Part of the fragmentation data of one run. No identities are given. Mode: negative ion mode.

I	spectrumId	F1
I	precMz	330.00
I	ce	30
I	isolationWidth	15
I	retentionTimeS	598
# m/z (Th)	relative abundance
57.0332	10
59.0122	5
61.9867	7
68.9943	58
73.0279	3
79.9560	4
87.0073	12
95.0487	5
96.9583	5
97.0641	6
99.0434	4
104.9833	2
115.9193	3
129.9746	3
130.9426	2
130.9821	3
132.9781	5
139.0748	2
143.0696	3
166.9926	36
170.0031	3
177.9013	3
183.0109	64
184.0161	7
197.0269	2
205.9343	2
208.9962	4
216.0076	2
255.2325	5
265.1478	3
325.1837	100
325.3116	3
326.1866	24
327.1823	6
327.3102	2
329.1598	3

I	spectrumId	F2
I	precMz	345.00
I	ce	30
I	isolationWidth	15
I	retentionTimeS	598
# m/z (Th)	relative abundance
57.0332	17
59.0124	9
61.9868	6
73.0281	7
83.0489	6
87.0073	21
91.7616	4
95.0487	6
96.9587	5
97.0646	12
99.0437	5
102.9873	12
108.0203	4
112.9842	4
113.0598	8
117.0028	9
120.9534	4
130.9821	19
132.9806	5
146.9620	4
148.9485	7
180.9648	6
183.0110	73
184.0159	5
184.9507	6
194.9815	6
197.0273	5
225.3177	4
283.2629	17
339.1998	100
339.2890	8
340.2034	23
340.2946	5
341.1971	5
343.3037	5
345.1553	4

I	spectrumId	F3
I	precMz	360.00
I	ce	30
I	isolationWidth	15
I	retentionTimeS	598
# m/z (Th)	relative abundance
57.0332	37
59.0124	16
73.0282	12
83.0489	9
87.0073	30
91.7620	15
92.9263	11
97.0646	23
99.0434	9
102.9555	27
102.9872	14
104.9526	9
112.9839	21
113.0594	13
118.9647	12
122.9506	11
130.9821	89
131.9834	21
132.9802	31
143.0702	10
146.9598	39
148.9566	10
158.9774	100
159.9792	16
160.9755	46
174.9555	12
180.9650	17
183.0113	9
194.9810	44
196.9782	12
198.9681	14
222.9765	36
223.9769	10
226.9654	15
270.9888	18
297.1537	31

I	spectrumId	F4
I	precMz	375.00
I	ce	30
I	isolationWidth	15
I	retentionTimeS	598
# m/z (Th)	relative abundance
57.0332	28
59.0124	9
61.9868	9
68.9026	5
71.0125	5
73.0281	10
82.9900	5
87.0073	26
90.7557	5
95.0487	8
97.0646	14
99.0435	7
102.9554	42
104.9523	11
111.0438	6
111.8986	5
112.9840	31
113.0594	8
115.9190	7
136.9312	8
146.9598	60
164.9264	15
174.9550	100
181.0015	17
183.0113	6
184.9520	5
194.9801	23
195.9809	6
208.9968	25
210.9914	5
225.0611	5
236.9920	17
242.9435	11
255.2334	5
311.1692	34
312.1697	6

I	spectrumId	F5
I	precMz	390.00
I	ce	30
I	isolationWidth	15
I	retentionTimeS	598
# m/z (Th)	relative abundance
57.0331	27
59.0123	20
61.9869	15
71.0124	8
71.1829	5
73.0279	15
73.8887	7
82.1653	7
83.0487	16
87.0072	40
89.9192	6
92.9261	8
96.9583	8
97.0644	20
99.0439	11
99.8447	7
108.0204	9
111.0800	8
112.9843	100
113.0594	14
139.6460	8
143.0702	11
146.9363	8
183.0111	16
208.9973	15
325.1831	36
326.1896	7

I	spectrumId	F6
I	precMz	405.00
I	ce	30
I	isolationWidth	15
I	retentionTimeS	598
# m/z (Th)	relative abundance
57.0330	83
59.0124	59
59.7638	17
61.9868	41
62.8887	20
71.0121	20
72.7556	19
73.0281	36
77.4321	19
80.9635	25
83.0488	32
87.0072	100
92.9266	18
93.1884	21
95.0489	33
97.0644	69
99.0436	46
102.9871	28
107.3188	19
112.7694	22
112.9847	26
113.0594	43
115.9192	28
118.6942	18
124.6075	21
130.9822	47
132.9794	25
146.9605	28
158.9772	55
159.9791	22
183.0122	30
267.9094	22
284.4052	19
339.2007	75
340.2014	33
403.1903	22

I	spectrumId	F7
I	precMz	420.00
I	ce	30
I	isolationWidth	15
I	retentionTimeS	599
# m/z (Th)	relative abundance
55.0921	13
57.0332	77
59.0124	42
60.1283	15
69.2824	14
71.0126	19
73.0280	24
77.3973	16
83.0489	31
87.0072	60
94.9240	18
95.0488	34
97.0645	51
99.0436	19
99.9245	20
102.9554	30
112.9840	78
113.0596	38
117.5103	16
123.9974	16
130.9823	28
146.9605	26
148.9566	24
174.9549	36
177.6536	19
180.9648	18
181.1394	21
194.9807	100
222.9762	48
283.2641	27
378.2065	18
413.5768	18

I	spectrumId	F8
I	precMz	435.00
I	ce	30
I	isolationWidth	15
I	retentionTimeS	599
# m/z (Th)	relative abundance
57.0331	40
59.0123	24
61.9870	11
73.0280	13
85.0284	10
87.0074	39
92.9267	15
94.9236	10
95.0489	12
96.9587	18
97.0645	28
99.9244	11
102.9554	71
112.9843	100
115.9189	15
130.9825	27
132.9807	10
146.9597	44
158.9779	22
160.9763	16
164.9266	22
174.9553	34
180.9659	16
181.0016	17
184.9517	19
194.9831	12
208.9970	44
209.9980	13
236.9915	37
245.9216	11
273.6920	11
330.9577	10
355.8417	11
387.3466	11
403.2694	16
435.2970	12

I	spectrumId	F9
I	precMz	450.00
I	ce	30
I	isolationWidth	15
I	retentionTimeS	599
# m/z (Th)	relative abundance
57.0332	22
59.0123	8
61.9870	6
73.0280	7
74.2809	3
80.6046	3
87.0073	14
88.2493	3
92.9266	5
95.0487	6
97.0643	12
99.0436	9
99.9242	7
102.9554	18
104.9526	7
107.6567	4
112.9842	100
123.0806	4
126.9767	4
143.0705	5
146.9599	20
174.9546	29
194.9808	16
198.9682	6
208.9967	5
262.9703	5
311.1664	5
345.5785	4
445.1972	4

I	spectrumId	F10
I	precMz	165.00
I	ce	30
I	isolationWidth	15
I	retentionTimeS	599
# m/z (Th)	relative abundance
68.9943	100
102.9873	10
104.9849	2
130.9823	11
131.9831	2
132.9797	3

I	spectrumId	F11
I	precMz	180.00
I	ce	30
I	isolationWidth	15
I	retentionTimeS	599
# m/z (Th)	relative abundance
57.0331	4
59.0123	3
61.9869	5
76.9685	3
83.0489	3
87.0073	7
92.9184	2
94.9792	4
97.0643	4
108.9949	9
111.0800	3
112.9842	26
118.9649	61
133.0279	2
138.9509	4
146.9599	100
147.9632	2
150.9529	3
153.0184	5
154.9464	6
168.9618	27
169.9614	3
174.9551	6
177.0183	8
179.0338	2

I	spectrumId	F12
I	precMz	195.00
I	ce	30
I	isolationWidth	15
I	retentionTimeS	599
# m/z (Th)	relative abundance
57.0331	12
59.0123	9
61.9868	26
73.0279	5
76.9684	5
83.0488	8
87.0073	16
94.9790	5
97.0646	8
99.9245	5
102.9472	17
105.0124	9
108.9950	23
109.0640	5
113.0598	8
115.9193	20
123.0107	20
129.0546	22
130.9433	7
135.0441	5
149.0024	5
152.9669	31
153.0911	10
154.9463	23
155.1062	20
165.0030	5
166.9827	21
168.9618	100
169.9618	9
177.9017	22
178.9015	6
182.9774	23
186.9729	9
191.1069	9
193.0865	5
195.1381	5

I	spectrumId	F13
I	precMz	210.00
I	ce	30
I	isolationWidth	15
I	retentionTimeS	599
# m/z (Th)	relative abundance
57.0331	7
59.0123	5
73.0278	4
83.0487	3
87.0071	4
93.0330	4
97.0644	4
108.9950	2
113.0592	2
115.9194	3
120.9534	4
125.0956	3
138.9511	3
143.0698	3
144.0078	19
148.9488	3
166.9825	3
168.9619	60
169.9619	7
170.9587	4
171.0190	3
171.1013	3
177.9019	11
178.9096	4
182.9776	100
183.9777	11
184.9733	8
186.9725	2
196.9935	15
197.9909	27
198.9930	2
200.9882	9
204.0292	6
205.9337	6
207.0111	5
207.1388	4

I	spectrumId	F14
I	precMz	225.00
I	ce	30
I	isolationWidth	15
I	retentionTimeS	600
# m/z (Th)	relative abundance
57.0330	2
92.9265	4
97.0646	3
102.9875	5
130.9823	19
131.9837	2
132.9799	5
152.9670	19
153.9664	3
158.9772	10
160.9751	2
164.9667	5
166.9827	18
167.9829	3
177.9022	7
180.9654	3
192.9263	2
194.9052	3
194.9807	5
196.9934	100
197.9935	12
198.9894	6

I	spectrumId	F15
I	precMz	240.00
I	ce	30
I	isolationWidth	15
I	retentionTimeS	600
# m/z (Th)	relative abundance
57.0332	19
59.0125	19
61.9868	7
68.9941	7
73.0280	7
79.9560	9
83.0489	5
85.0281	8
87.0073	59
97.0641	17
99.0438	6
102.9554	55
104.9525	22
108.0203	7
111.0800	6
112.9843	18
118.9650	24
127.0385	6
129.0547	6
132.9799	12
136.9314	6
146.9599	100
150.9907	22
153.0911	8
162.9911	7
171.1015	11
174.9549	87
177.9019	8
181.0009	24
195.1385	7
197.1537	7
205.9343	6
208.9963	35
209.9986	8
233.1546	6
239.0671	12

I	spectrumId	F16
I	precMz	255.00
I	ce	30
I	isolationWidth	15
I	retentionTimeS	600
# m/z (Th)	relative abundance
57.0330	4
59.0125	4
87.0073	6
97.0647	2
112.9842	19
255.0657	2
255.1971	5
255.2325	100

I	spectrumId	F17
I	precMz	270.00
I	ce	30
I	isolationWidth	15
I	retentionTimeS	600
# m/z (Th)	relative abundance
57.0332	31
59.0124	28
61.9868	20
73.0280	12
79.9558	8
83.0489	6
87.0074	30
92.9267	5
96.9586	100
97.0644	15
98.9547	5
99.9243	5
102.9873	15
113.0590	9
115.9193	11
121.0280	22
123.0799	5
127.1116	37
129.0547	6
130.9824	32
132.9793	17
134.0360	54
143.0703	7
147.0079	6
148.9353	17
158.9774	16
164.1512	5
178.9462	20
196.9570	8
242.9452	6
265.1472	68
266.1513	8
269.1783	10
269.2124	29
269.2486	21
270.2147	6

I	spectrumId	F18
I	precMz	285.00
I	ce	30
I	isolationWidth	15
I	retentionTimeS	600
# m/z (Th)	relative abundance
57.0331	3
59.0124	2
68.9943	4
80.9791	4
87.0072	4
92.9266	2
94.9233	2
96.9585	3
97.0644	3
102.9871	2
104.9832	3
112.9842	3
118.9646	2
130.9823	5
132.9797	4
146.9599	4
166.9936	2
174.9548	4
180.9647	3
194.9809	4
222.9762	3
224.9834	5
252.9785	9
280.9745	3
281.2479	8
282.2516	2
283.2638	100
284.2672	26

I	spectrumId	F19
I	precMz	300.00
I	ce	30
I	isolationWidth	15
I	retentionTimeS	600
# m/z (Th)	relative abundance
57.0332	15
59.0125	11
87.0073	20
92.9264	16
94.9235	15
96.9587	24
97.0643	13
102.9554	100
102.9871	9
108.0201	21
112.9843	42
130.9822	50
131.9830	8
132.9797	18
136.9310	9
146.9600	29
158.9772	36
160.9756	10
164.9261	12
174.9546	18
181.0019	15
183.0113	44
184.0151	8
208.9966	24
236.9914	14
277.0868	13
279.0835	10
293.1789	16
297.1526	100
297.2435	51
297.2799	11
298.1562	17
298.2471	11
299.1500	11
299.1848	7
299.2588	14

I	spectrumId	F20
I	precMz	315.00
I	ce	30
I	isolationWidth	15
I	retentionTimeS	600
# m/z (Th)	relative abundance
57.0332	12
59.0123	5
61.9869	4
73.0282	4
79.9557	2
87.0072	11
91.7612	3
95.0488	2
96.9585	7
97.0643	5
99.0438	8
104.9523	7
112.9843	74
113.0595	3
113.9875	3
115.9196	2
118.9649	3
146.9600	24
174.9550	19
180.9726	2
183.0110	55
184.0159	7
185.0068	2
194.9808	4
197.0271	4
199.1691	3
311.1685	100
311.2967	4
312.1714	16
313.1679	6

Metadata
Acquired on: Thermo Q Exactive Orbitrap
Run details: method: negative ion mode, C18 reversed phase; run type: standard; material: small molecule standard mixes; pulldowngroup: standards; chromatography: Reversed phase; Thermo Hypersil GOLD aQ C18 (100 x 2.1mm,1.9um); sample source: standards (STD)
Title: The native small molecule interaction landscape of transcription factors and essential enzymes in E. coli
